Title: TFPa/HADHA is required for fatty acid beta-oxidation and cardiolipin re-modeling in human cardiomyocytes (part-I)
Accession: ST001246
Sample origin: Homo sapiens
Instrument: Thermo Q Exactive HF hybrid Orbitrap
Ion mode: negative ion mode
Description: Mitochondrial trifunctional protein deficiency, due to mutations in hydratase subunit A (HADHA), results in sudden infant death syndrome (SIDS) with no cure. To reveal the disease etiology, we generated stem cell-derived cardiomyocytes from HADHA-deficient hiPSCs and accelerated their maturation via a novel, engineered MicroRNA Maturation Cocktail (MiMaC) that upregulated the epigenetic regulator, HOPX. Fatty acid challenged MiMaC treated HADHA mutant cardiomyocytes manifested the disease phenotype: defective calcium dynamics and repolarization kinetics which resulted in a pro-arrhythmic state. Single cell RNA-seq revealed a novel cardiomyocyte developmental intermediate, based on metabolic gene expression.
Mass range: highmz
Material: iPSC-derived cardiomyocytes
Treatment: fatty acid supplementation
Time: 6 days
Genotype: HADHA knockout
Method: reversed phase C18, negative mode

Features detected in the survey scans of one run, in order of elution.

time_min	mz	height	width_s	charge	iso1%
8.43	1617.9224	3.8e4	1	-	-
8.43	1632.9426	3.5e4	1	-	-
8.43	1443.4394	3.2e4	2	-	-
8.43	1481.4516	3.1e4	1	-	-
8.43	1641.9240	2.5e4	2	-	-
8.44	1612.9335	6.8e4	3	-	-
8.44	1653.9403	5.2e4	2	1	76
8.44	1651.9287	4.1e4	4	-	-
8.44	1671.9165	3.8e4	1	-	-
8.44	1457.9521	3.7e4	2	-	-
8.44	1526.9035	3.5e4	6	-	-
8.45	1451.1523	8.9e4	2	-	-
8.46	1571.9493	5.7e4	2	-	-
8.46	1462.4583	4.3e4	1	-	-
8.46	1456.4494	1.0e5	2	-	-
8.46	1615.9406	9.5e4	1	-	-
8.47	1435.9647	1.0e5	3	-	-
8.47	1597.9768	8.9e4	2	-	-
8.47	1472.4636	8.6e4	2	-	-
8.47	1559.9525	7.3e4	2	-	-
8.47	1478.4366	7.1e4	2	-	-
8.47	1524.9032	7.7e4	3	1	52
8.48	1407.9308	5.6e4	3	-	-
8.48	1765.2354	4.4e4	3	-	-
8.48	1568.9343	4.2e4	3	-	-
8.48	1450.3184	1.3e5	2	1	79
8.48	1528.0207	8.8e4	1	-	-
8.48	1597.9838	8.7e4	3	-	-
8.48	1488.0087	8.0e4	2	-	-
8.48	1451.7092	9.2e4	4	2	237
8.48	1567.9315	9.1e4	2	-	-
8.48	1452.7768	8.6e4	4	-	-
8.48	1572.8951	8.3e4	3	-	-
8.48	1392.9044	8.2e4	3	-	-
8.48	1764.2518	4.8e4	1	-	-
8.49	1703.9470	3.3e4	3	-	-
8.49	1612.9196	7.2e4	2	-	-
8.49	1479.4441	6.1e4	2	-	-
8.49	1473.0778	4.9e4	2	-	-
8.49	1386.9482	3.7e4	2	-	-
8.50	1616.9344	9.2e4	4	-	-
8.50	1569.9392	1.2e5	5	1	82
8.50	1536.9566	1.2e5	4	1	60
8.50	1598.9968	9.4e4	4	-	-
8.51	1611.9212	1.0e5	4	-	-
8.51	1511.9544	6.1e4	4	-	-
8.51	1461.4741	3.6e4	2	-	-
8.51	1483.4588	5.8e4	2	-	-
8.52	1482.9640	8.2e4	5	-	-
8.53	1451.2597	9.7e4	1	-	-
8.53	1612.9245	7.4e4	3	-	-
8.53	1652.9316	5.0e4	3	-	-
8.53	1371.9323	4.5e4	8	-	-
8.53	1449.6451	4.4e4	2	-	-
8.53	1524.9074	4.0e4	2	-	-
8.53	1592.9141	3.9e4	2	-	-
8.53	1764.2497	2.0e4	1	-	-
8.53	1482.4633	9.7e4	3	-	-
8.53	1385.9489	5.5e4	2	-	-
8.53	1704.9574	4.5e4	1	-	-
8.53	1617.9275	5.0e4	1	-	-
8.54	1434.9561	7.3e4	3	-	-
8.54	1712.9629	2.3e4	2	-	-
8.54	1445.0007	4.3e4	3	-	-
8.54	1223.9127	1.7e4	4	-	-
8.54	1697.9239	3.5e4	3	-	-
8.55	1513.9470	8.6e4	5	-	-
8.55	1476.2155	8.4e4	6	1	99
8.55	1578.9362	6.2e4	5	-	-
8.55	1591.9323	4.5e4	2	-	-
8.55	1654.9334	3.8e4	2	-	-
8.55	1587.8743	3.5e4	3	1	128
8.55	1607.9149	3.2e4	5	-	-
8.55	1495.4743	3.1e4	2	-	-
8.55	1638.9448	1.0e5	9	-	-
8.55	1613.9254	7.3e4	4	-	-
8.55	1571.8991	5.1e4	3	-	-
8.55	1593.9358	3.2e4	3	-	-
8.55	1717.9532	2.6e4	3	1	128
8.55	1443.9980	4.0e4	2	-	-
8.55	1222.9095	2.4e4	4	-	-
8.56	1614.9027	7.7e4	5	-	-
8.56	1595.9464	4.9e4	4	-	-
8.56	1658.9594	3.8e4	3	-	-
8.56	1322.9197	3.3e4	7	-	-
8.56	1653.9304	3.1e4	3	-	-
8.56	1689.9319	2.8e4	2	-	-
8.56	1436.9645	2.8e4	3	-	-
8.56	1722.9190	2.2e4	5	-	-
8.56	1600.9246	2.8e4	2	-	-
8.56	1698.9060	2.6e4	4	-	-
8.56	1655.9684	9.8e4	5	-	-
8.56	1475.7758	9.2e4	5	1	92
8.56	1433.9500	6.6e4	5	-	-
8.56	1640.9246	6.3e4	6	-	-
8.56	1470.0163	3.7e4	3	1	69
8.56	1476.7191	3.0e4	1	-	-
8.56	1619.9358	2.7e4	1	-	-
8.57	1642.9386	5.1e4	5	-	-
8.57	1603.9694	4.1e4	5	1	83
8.57	1677.9554	3.8e4	4	-	-
8.57	1538.9668	3.1e4	5	-	-
8.57	1634.9275	2.9e4	2	-	-
8.57	1597.9057	2.5e4	6	1	139
8.57	1631.9359	3.1e4	3	1	96
8.58	1661.9902	1.1e5	5	1	110
8.58	1561.9744	1.1e5	6	1	59
8.58	1647.9671	9.3e4	5	1	86
8.58	1637.9459	9.1e4	4	-	-
8.58	1656.9763	9.0e4	5	1	66
8.58	1601.9652	8.4e4	5	1	85
8.58	1641.9332	7.4e4	3	-	-
8.58	1567.9719	7.3e4	5	1	39
8.58	1639.9414	7.1e4	8	-	-
8.58	1664.9665	6.5e4	5	-	-
8.58	1596.9528	4.4e4	4	-	-
8.58	1659.9431	4.1e4	6	-	-
8.58	1623.9960	3.3e4	4	1	96
8.58	1678.9539	3.3e4	2	1	113
8.58	1695.9089	3.2e4	2	-	-
8.58	1741.9393	2.7e4	2	-	-
8.58	1719.9384	2.7e4	5	-	-
8.58	1743.9796	2.6e4	2	1	85
8.58	1747.9634	2.3e4	4	-	-
8.58	1721.9367	2.2e4	1	-	-
8.58	1714.9405	2.0e4	2	1	143
8.58	1431.9694	7.1e4	5	1	80
8.58	1514.9454	6.7e4	7	1	80
8.58	1613.8941	5.8e4	3	-	-
8.58	1616.8987	4.8e4	3	-	-
8.58	1482.0021	4.2e4	3	1	69
8.58	1321.9182	3.8e4	6	-	-
8.58	1476.2786	2.8e4	2	1	79
8.58	1414.9768	2.7e4	3	-	-
8.58	1723.9412	2.4e4	5	-	-
8.58	1594.9435	2.0e4	1	-	-
8.58	1666.9568	2.7e4	2	-	-
8.58	1553.0347	2.1e4	1	-	-
8.58	1760.9466	2.1e4	2	-	-
8.58	1465.9769	1.9e4	2	-	-
8.59	1605.9743	3.2e4	1	-	-
8.59	1729.9719	2.9e4	3	1	77
8.59	1683.9641	2.9e4	7	1	84
8.59	1587.9607	2.0e4	3	-	-
8.59	1765.9388	1.7e4	3	-	-
8.59	1457.9874	9.2e4	5	1	85
8.59	1419.9279	4.0e4	5	-	-
8.59	1372.9350	3.0e4	4	-	-
8.59	1746.9605	2.6e4	1	-	-
8.59	1720.9383	2.3e4	2	-	-
8.59	1700.8750	2.1e4	2	-	-
8.59	1476.7186	2.1e4	2	-	-
8.59	1489.0020	2.0e4	3	-	-
8.59	1742.9353	1.7e4	2	-	-
8.59	1609.9623	2.5e4	3	-	-
8.61	1669.9429	2.5e4	4	-	-
8.61	1745.9435	1.8e4	2	-	-
8.61	1549.9451	2.2e4	3	-	-
8.61	1517.9186	2.1e4	4	1	77
8.61	1269.8581	2.0e4	3	-	-
8.61	1724.9511	1.7e4	4	-	-
8.61	1761.9463	1.7e4	1	-	-
8.62	1699.8851	2.2e4	2	-	-
8.62	1543.9555	2.3e4	7	-	-
8.62	1686.9469	2.0e4	5	-	-
8.62	1268.8525	2.3e4	5	-	-
8.64	1563.3732	6.8e4	3	1	71
8.64	1560.3748	4.4e4	3	1	154
8.64	1544.3862	4.1e4	4	1	112
8.64	1533.3556	3.4e4	3	1	130
8.64	1547.3825	2.8e4	4	1	68
8.65	1543.3823	2.7e4	4	-	-
8.66	1562.3738	7.3e4	3	-	-
8.66	1546.3819	3.6e4	4	-	-
8.66	1643.9447	1.7e4	2	-	-
8.66	1485.9788	1.1e5	5	1	93
8.66	1369.9152	4.2e4	6	-	-
8.66	1604.9400	2.4e4	7	-	-
8.66	1488.9920	2.3e4	5	-	-
8.66	1544.9431	2.2e4	6	-	-
8.66	1407.9746	2.0e4	5	1	79
8.66	1691.9744	2.0e4	5	-	-
8.68	1688.0064	3.5e4	4	-	-
8.68	1592.9888	3.5e4	4	-	-
8.68	1628.9834	2.4e4	5	-	-
8.68	1673.9897	2.1e4	4	-	-
8.68	1690.0037	1.7e4	4	1	89
8.69	1610.9788	3.7e4	7	-	-
8.69	1587.9946	3.0e4	4	-	-
8.69	1453.8926	1.9e4	3	-	-
8.70	1487.9923	5.1e4	5	-	-
8.70	1479.9051	4.6e4	5	1	92
8.70	1689.0109	4.1e4	4	-	-
8.70	1591.9860	4.0e4	4	-	-
8.70	1370.9206	3.9e4	5	-	-
8.70	1296.8847	3.8e4	5	1	93
8.70	1663.9673	3.4e4	4	-	-
8.70	1627.9818	2.4e4	5	-	-
8.70	1612.9602	2.3e4	2	-	-
8.70	1660.9435	2.1e4	2	-	-
8.70	1593.9864	1.9e4	3	-	-
8.70	1350.9432	1.9e4	4	-	-
8.70	1704.9686	1.9e4	2	-	-
8.70	1502.2370	1.8e4	4	1	92
8.70	1606.0044	1.0e5	5	1	107
8.70	1608.9778	8.3e4	6	1	81
8.70	1545.9750	4.6e4	7	1	90
8.70	1586.9814	4.5e4	6	-	-
8.70	1433.9835	3.4e4	7	1	79
8.70	1443.9281	2.9e4	6	-	-
8.70	1270.8678	2.6e4	4	-	-
8.70	1454.8960	1.8e4	3	1	64
8.70	1673.9711	1.8e4	2	1	125
8.70	1667.9475	3.0e4	9	1	79
8.70	1693.9577	2.0e4	4	-	-
8.70	1563.8919	1.6e4	1	1	115
8.71	1550.0134	3.2e4	2	-	-
8.71	1681.9846	2.9e4	4	1	86
8.71	1552.0229	1.7e4	2	-	-
8.71	1377.9592	1.7e4	3	-	-
8.73	1680.9626	2.4e4	4	-	-
8.74	1469.9411	8.4e4	7	-	-
8.74	1612.9740	6.6e4	2	-	-
8.74	1511.9559	6.0e4	5	-	-
8.74	1598.9568	3.8e4	3	-	-
8.74	1662.9898	3.3e4	2	-	-
8.74	1444.9346	3.0e4	5	-	-
8.74	1696.9369	2.5e4	4	-	-
8.74	1588.9241	2.4e4	5	-	-
8.74	1271.8723	2.1e4	1	-	-
8.74	1779.9488	1.8e4	1	-	-
8.74	1491.0239	1.8e4	2	-	-
8.75	1628.9370	1.7e4	2	-	-
8.76	1310.8602	4.2e4	3	1	60
8.76	1610.9572	2.6e4	2	-	-
8.76	1566.9519	2.3e4	2	-	-
8.76	1717.9371	2.0e4	3	-	-
8.76	1630.9276	1.9e4	2	-	-
8.76	1672.9261	1.9e4	3	-	-
8.76	1431.9935	1.8e4	4	-	-
8.76	1594.9235	1.8e4	3	-	-
8.76	1698.9192	1.7e4	2	-	-
8.76	1510.9483	6.8e4	4	-	-
8.76	1589.9018	5.5e4	6	-	-
8.76	1427.1919	3.1e4	3	-	-
8.76	1700.9447	2.3e4	3	-	-
8.76	1427.1495	2.0e4	3	-	-
8.77	1659.9589	3.2e4	3	1	87
8.77	1640.9471	4.3e4	3	-	-
8.77	1707.9605	2.1e4	4	-	-
8.77	1617.9275	7.6e4	5	-	-
8.77	1673.9138	2.6e4	3	-	-
8.78	1490.9422	1.2e5	5	-	-
8.78	1458.4645	5.1e4	1	-	-
8.78	1608.9310	4.3e4	3	-	-
8.78	1512.9615	4.1e4	2	-	-
8.78	1426.7777	3.8e4	4	-	-
8.78	1570.9433	3.8e4	1	-	-
8.78	1222.9083	3.6e4	3	-	-
8.78	1587.9403	3.3e4	2	-	-
8.78	1644.9377	3.2e4	3	-	-
8.78	1695.9475	3.2e4	4	-	-
8.78	1410.3640	3.1e4	3	1	80
8.78	1459.0022	5.6e4	3	-	-
8.78	1591.9013	5.4e4	6	1	67
8.78	1605.9569	3.5e4	3	1	104
8.78	1492.9499	2.8e4	6	-	-
8.78	1691.9376	1.7e4	4	-	-
8.79	1572.9523	8.6e4	4	-	-
8.79	1625.9749	8.1e4	3	-	-
8.79	1569.9441	5.9e4	4	-	-
8.79	1575.9129	4.6e4	3	-	-
8.79	1593.9232	4.1e4	4	-	-
8.79	1634.9576	4.1e4	3	-	-
8.79	1713.9578	3.5e4	2	-	-
8.79	1379.9870	3.5e4	10	-	-
8.79	1562.9647	3.5e4	2	-	-
8.79	1480.4511	3.3e4	2	-	-
8.79	1627.9444	1.7e4	3	-	-
8.79	1526.9156	5.1e4	3	1	102
8.79	1613.9376	1.0e5	7	1	131
8.79	1553.9296	8.5e4	7	1	80
8.79	1720.9821	4.4e4	3	-	-
8.79	1485.9729	3.8e4	2	-	-
8.79	1279.9993	3.6e4	2	-	-
8.79	1692.9565	1.7e4	3	-	-
8.79	1412.3609	1.7e4	3	-	-
8.80	1470.9522	1.1e5	6	-	-
8.80	1571.9495	1.0e5	4	-	-
8.80	1617.9455	9.8e4	3	1	92
8.80	1451.7194	9.2e4	4	-	-
8.80	1453.8303	8.6e4	5	-	-
8.80	1452.2716	8.6e4	5	2	259
8.80	1284.8468	8.5e4	4	1	79
8.80	1515.9516	8.1e4	9	1	92
8.80	1641.9545	7.7e4	4	-	-
8.80	1611.9677	7.5e4	2	-	-
8.80	1567.9431	6.0e4	3	-	-
8.80	1609.9469	5.9e4	4	1	86
8.80	1699.9446	5.9e4	2	-	-
8.80	1513.9712	5.5e4	4	1	126
8.80	1590.9074	5.3e4	7	-	-
8.80	1626.9684	5.3e4	1	-	-
8.80	1655.9549	5.1e4	5	-	-
8.80	1705.9697	4.6e4	4	1	139
8.80	1645.9459	4.5e4	3	-	-
8.80	1563.9542	4.5e4	2	-	-
8.80	1223.9110	4.4e4	3	-	-
8.80	1525.9141	2.9e4	3	-	-
8.80	1387.2156	1.8e4	1	-	-
8.81	1491.9465	8.2e4	4	-	-
8.81	1600.0029	6.8e4	5	1	82
8.81	1436.9707	5.4e4	3	-	-
8.81	1474.4724	3.4e4	4	-	-
8.82	1653.9481	5.3e4	5	1	105
8.82	1548.9090	2.9e4	4	-	-
8.82	1552.9411	8.8e4	8	-	-
8.82	1561.9603	7.4e4	10	-	-
8.82	1539.9878	6.9e4	1	-	-
8.82	1454.1753	6.9e4	6	-	-
8.82	1605.9589	4.6e4	1	-	-
8.82	1419.9875	4.3e4	1	-	-
8.82	1573.8981	3.7e4	2	1	134
8.82	1625.9733	7.8e4	2	-	-
8.82	1484.4808	5.5e4	4	-	-
8.82	1474.1957	5.1e4	1	-	-
8.82	1635.9479	4.7e4	1	-	-
8.82	1452.3331	4.7e4	2	-	-
8.82	1436.8764	1.8e4	2	-	-
8.84	1656.9491	4.0e4	5	-	-
8.84	1270.8698	1.8e4	2	-	-
8.84	1713.9593	3.0e4	1	-	-
8.84	1297.8910	2.8e4	2	-	-
8.84	1658.9814	3.7e4	2	1	127
8.84	1483.9918	3.2e4	2	-	-
8.85	1484.9789	5.6e4	1	-	-
8.85	1590.8971	4.0e4	3	-	-
8.85	1719.9857	3.9e4	2	-	-
8.85	1636.9447	3.7e4	3	-	-
8.85	1278.9785	2.5e4	2	-	-
8.85	1565.9583	2.1e4	3	-	-
8.85	1224.9133	1.8e4	2	-	-
8.85	1396.9312	2.0e4	2	-	-
8.86	1511.9698	2.2e4	2	-	-
8.86	1438.9841	1.8e4	3	-	-
8.86	1567.9803	1.1e5	6	1	87
8.86	1664.0089	8.0e4	5	1	86
8.86	1658.9949	5.4e4	4	-	-
8.86	1604.9855	4.8e4	6	-	-
8.86	1517.9655	4.6e4	5	-	-
8.86	1296.8854	3.2e4	7	-	-
8.86	1697.9307	3.0e4	3	-	-
8.86	1222.9102	3.0e4	1	-	-
8.86	1680.9728	2.9e4	4	-	-
8.86	1720.9810	2.8e4	1	1	111
8.86	1646.9512	2.4e4	2	-	-
8.86	1601.9220	2.3e4	2	-	-
8.86	1707.9564	2.2e4	1	-	-
8.86	1714.9646	2.1e4	1	-	-
8.86	1674.8797	1.7e4	1	-	-
8.86	1575.9849	1.1e5	5	1	94
8.86	1616.9151	6.7e4	5	1	111
8.86	1597.9645	4.4e4	3	-	-
8.86	1484.0107	4.2e4	4	-	-
8.86	1660.9696	3.9e4	6	1	90
8.86	1593.9298	3.5e4	4	-	-
8.86	1671.9216	2.8e4	2	-	-
8.86	1691.9396	1.8e4	2	1	117
8.87	1562.9837	9.8e4	6	1	77
8.87	1639.9855	9.1e4	7	-	-
8.87	1478.2307	6.1e4	4	1	100
8.87	1649.9849	5.5e4	4	1	98
8.87	1477.7890	5.1e4	4	1	121
8.87	1642.9381	5.0e4	4	1	119
8.87	1479.1911	4.6e4	4	-	-
8.87	1374.9483	4.2e4	1	-	-
8.87	1732.9879	2.7e4	2	-	-
8.87	1596.9561	2.5e4	1	-	-
8.87	1695.9446	2.4e4	2	-	-
8.87	1779.9490	2.2e4	1	-	-
8.87	1736.9599	2.1e4	2	-	-
8.87	1521.9748	1.1e5	6	1	102
8.87	1640.9591	8.8e4	8	-	-
8.87	1657.9842	6.5e4	3	-	-
8.87	1666.9829	4.2e4	5	1	100
8.87	1606.9730	3.1e4	5	-	-
8.87	1725.9585	2.7e4	3	-	-
8.87	1602.0030	2.4e4	1	-	-
8.87	1647.9512	2.0e4	1	-	-
8.87	1414.9845	7.4e4	7	-	-
8.87	1698.9285	2.2e4	4	-	-
8.87	1681.9640	2.2e4	3	1	163
8.87	1592.8995	2.0e4	3	-	-
8.87	1565.9935	1.9e4	1	1	48
8.87	1407.9708	1.8e4	4	-	-
8.88	1508.0409	3.9e4	11	-	-
8.88	1387.9635	2.9e4	5	-	-
8.88	1279.9924	2.8e4	6	-	-
8.88	1599.9101	2.1e4	2	1	139
8.88	1701.9072	2.1e4	4	-	-
